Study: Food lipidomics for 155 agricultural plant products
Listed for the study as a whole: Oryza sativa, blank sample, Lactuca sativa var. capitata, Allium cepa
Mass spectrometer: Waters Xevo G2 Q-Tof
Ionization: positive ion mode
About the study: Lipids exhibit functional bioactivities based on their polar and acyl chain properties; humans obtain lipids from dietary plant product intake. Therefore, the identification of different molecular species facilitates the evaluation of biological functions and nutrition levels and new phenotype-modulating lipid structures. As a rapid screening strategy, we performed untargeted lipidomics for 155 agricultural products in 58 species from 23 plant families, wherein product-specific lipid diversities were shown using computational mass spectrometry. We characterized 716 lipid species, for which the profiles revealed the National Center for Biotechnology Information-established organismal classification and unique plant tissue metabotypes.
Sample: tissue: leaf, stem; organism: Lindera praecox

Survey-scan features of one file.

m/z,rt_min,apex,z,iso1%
867.8108,9.51,3.8e2,-,-
893.5556,9.51,3.5e2,-,-
392.2888,9.51,3.8e2,-,-
907.6435,9.51,3.2e2,-,-
149.9318,9.51,1.1e3,-,-
932.8408,9.51,3.1e2,-,-
1032.8809,9.52,8.3e2,-,-
171.1451,9.52,6.8e2,-,-
398.3837,9.52,6.2e2,-,-
1076.9124,9.52,3.0e2,-,-
892.8228,9.53,8.9e2,-,-
968.8615,9.53,7.2e2,-,-
846.7967,9.53,5.1e2,-,-
1058.9314,9.53,4.9e2,-,-
1033.8668,9.53,4.6e2,-,-
167.0346,9.53,4.5e2,-,-
139.1223,9.53,4.2e2,-,-
831.7350,9.53,3.7e2,-,-
866.8171,9.53,3.3e2,-,-
450.3528,9.53,3.3e2,-,-
1074.9473,9.53,1.3e3,1,72
859.8098,9.53,7.1e2,-,-
1007.8897,9.53,6.6e2,-,-
969.8791,9.53,6.2e2,-,-
882.8314,9.53,5.8e2,-,-
714.5029,9.53,5.5e2,-,-
537.4379,9.53,5.2e2,-,-
860.7870,9.53,5.0e2,-,-
156.1076,9.53,3.1e2,-,-
169.1338,9.54,1.0e3,-,-
1057.9114,9.54,8.5e2,-,-
892.8388,9.54,4.0e2,-,-
114.0925,9.54,3.2e2,-,-
149.0199,9.55,7.1e2,-,-
1059.9370,9.55,3.9e2,1,52
934.8507,9.55,3.4e2,-,-
1032.8977,9.55,5.6e2,-,-
690.5072,9.55,5.0e2,-,-
183.1514,9.55,3.7e2,-,-
861.8023,9.55,2.9e2,-,-
860.8197,9.56,6.6e2,-,-
1058.9008,9.56,6.3e2,-,-
1005.8794,9.56,1.6e3,1,90
546.5036,9.56,1.3e3,-,-
968.8726,9.56,5.7e2,-,-
896.8553,9.56,4.5e2,-,-
409.3820,9.57,4.3e2,-,-
818.7827,9.57,5.3e2,-,-
1057.9305,9.57,5.1e2,-,-
870.8233,9.57,1.5e3,-,-
1005.9027,9.57,1.2e3,-,-
1075.9377,9.57,7.9e2,-,-
930.8395,9.57,6.3e2,-,-
897.8440,9.57,4.5e2,-,-
872.8242,9.57,3.7e2,-,-
279.1619,9.57,3.4e2,-,-
301.2167,9.58,4.0e2,-,-
1292.0988,9.58,6.5e2,-,-
128.1082,9.58,4.8e2,-,-
909.8460,9.58,3.9e2,-,-
872.6171,9.58,2.9e2,-,-
536.4288,9.59,1.0e3,-,-
931.8376,9.59,6.2e2,-,-
912.8615,9.59,5.3e2,-,-
111.0941,9.59,4.5e2,-,-
167.0323,9.59,3.6e2,-,-
882.8493,9.59,2.8e2,-,-
1005.8851,9.59,1.6e3,-,-
871.8319,9.59,1.1e3,-,-
957.8598,9.59,6.9e2,-,-
930.8447,9.60,1.4e3,-,-
883.8008,9.60,4.2e2,-,-
1022.8696,9.60,3.7e2,-,-
898.8605,9.60,3.6e2,-,-
896.8427,9.61,9.4e2,-,-
111.0921,9.61,5.8e2,-,-
537.4508,9.61,4.5e2,-,-
427.3722,9.61,3.5e2,-,-
870.8339,9.61,1.1e3,-,-
853.7721,9.61,7.2e2,-,-
931.8557,9.61,7.0e2,-,-
279.1640,9.61,3.3e2,-,-
857.7415,9.61,3.0e2,-,-
1007.8762,9.62,6.1e2,-,-
171.1503,9.62,5.2e2,-,-
151.1226,9.62,4.0e2,-,-
956.8626,9.62,1.2e3,1,61
1368.4176,9.62,5.6e2,-,-
898.8185,9.62,5.5e2,-,-
908.8422,9.62,4.1e2,-,-
149.9330,9.63,6.8e2,-,-
190.9589,9.63,6.7e2,-,-
893.5385,9.63,3.7e2,-,-
872.5747,9.64,9.2e2,-,-
899.8195,9.64,7.3e2,-,-
149.0246,9.64,7.1e2,-,-
1047.8659,9.64,5.4e2,-,-
768.7382,9.64,4.4e2,-,-
142.1220,9.64,3.9e2,-,-
890.7887,9.64,3.8e2,-,-
1035.8810,9.64,3.0e2,-,-
536.4325,9.64,8.6e2,-,-
1007.9266,9.64,4.5e2,-,-
391.2820,9.65,1.5e3,-,-
1063.9086,9.65,4.6e2,-,-
925.8443,9.65,8.5e2,1,41
1039.0037,9.65,4.5e2,-,-
883.8145,9.65,4.4e2,-,-
125.1086,9.65,4.3e2,-,-
1033.8826,9.65,3.9e2,-,-
1102.9775,9.66,9.4e2,1,66
128.1067,9.66,4.5e2,-,-
171.1464,9.66,4.0e2,-,-
688.4811,9.66,3.6e2,-,-
690.5166,9.66,3.5e2,-,-
893.5271,9.66,3.3e2,-,-
1318.1497,9.66,2.8e2,-,-
899.8337,9.66,7.8e2,-,-
671.6654,9.67,7.5e2,-,-
1291.0983,9.67,4.2e2,-,-
856.8067,9.67,3.9e2,-,-
301.2076,9.67,3.7e2,-,-
940.8758,9.67,3.1e2,-,-
924.8400,9.68,1.5e3,-,-
882.8248,9.68,1.1e3,-,-
537.4350,9.68,3.8e2,-,-
1034.8756,9.68,3.6e2,-,-
125.1046,9.68,3.1e2,-,-
188.9574,9.69,8.0e2,-,-
151.1233,9.69,5.9e2,-,-
1163.9910,9.69,5.4e2,-,-
149.0191,9.70,3.0e2,-,-
777.7935,9.70,3.0e2,-,-
1025.8367,9.71,1.0e3,1,73
1040.0172,9.71,3.9e2,-,-
167.0331,9.71,3.6e2,-,-
1063.8840,9.71,1.3e3,-,-
1064.9137,9.71,9.6e2,1,34
1110.7390,9.71,7.0e2,-,-
129.1024,9.71,6.0e2,-,-
1026.8195,9.71,5.5e2,-,-
1137.9792,9.71,5.2e2,-,-
871.5517,9.71,4.9e2,-,-
1092.9203,9.71,4.9e2,-,-
1004.8731,9.71,3.3e2,-,-
1087.9239,9.73,1.9e3,-,-
872.5619,9.73,8.5e2,-,-
1112.7462,9.73,8.2e2,1,40
1035.8901,9.73,7.1e2,-,-
1137.7815,9.73,5.7e2,-,-
1051.8419,9.73,5.1e2,-,-
1103.9596,9.73,4.9e2,-,-
1099.9157,9.73,4.3e2,-,-
908.8260,9.74,1.5e3,-,-
768.7447,9.74,7.1e2,-,-
1135.7641,9.74,4.7e2,-,-
1117.9421,9.74,3.8e2,-,-
279.1612,9.74,3.7e2,-,-
537.4441,9.74,3.4e2,-,-
1090.9213,9.76,8.1e2,1,108
1162.9617,9.76,7.1e2,-,-
536.4222,9.76,4.8e2,-,-
1177.0086,9.76,4.5e2,-,-
1150.9756,9.76,4.2e2,-,-
1342.9675,9.77,1.3e3,1,53
1057.9185,9.77,8.4e2,-,-
1075.8953,9.77,4.1e2,-,-
1025.7866,9.77,3.1e2,-,-
1341.9786,9.79,1.7e3,1,54
982.8765,9.79,1.4e3,-,-
183.1493,9.79,3.6e2,-,-
1074.9429,9.80,1.1e3,1,60
982.8659,9.80,9.4e2,-,-
948.9437,9.80,8.8e2,-,-
852.8217,9.80,8.2e2,-,-
1075.9299,9.80,7.6e2,-,-
983.8997,9.80,7.3e2,-,-
947.8847,9.81,8.0e2,-,-
948.9221,9.81,5.4e2,-,-
1112.7648,9.82,6.2e2,-,-
768.7603,9.82,6.0e2,-,-
188.9518,9.82,4.1e2,-,-
714.4966,9.82,4.1e2,-,-
391.2853,9.84,9.9e2,1,34
1038.9815,9.84,9.4e2,-,-
125.1075,9.84,3.5e2,-,-
338.3414,9.84,3.3e2,-,-
1038.9923,9.84,8.9e2,-,-
1023.8752,9.84,8.3e2,-,-
1341.9274,9.84,8.1e2,-,-
1343.9827,9.84,5.4e2,-,-
139.1264,9.84,5.1e2,-,-
852.8043,9.84,4.1e2,-,-
1040.9912,9.84,3.9e2,-,-
1059.9412,9.84,2.8e2,-,-
621.6512,9.85,1.9e3,-,-
301.2157,9.85,3.8e2,-,-
932.8788,9.85,7.4e2,-,-
970.8870,9.85,4.2e2,-,-
992.8715,9.85,3.6e2,-,-
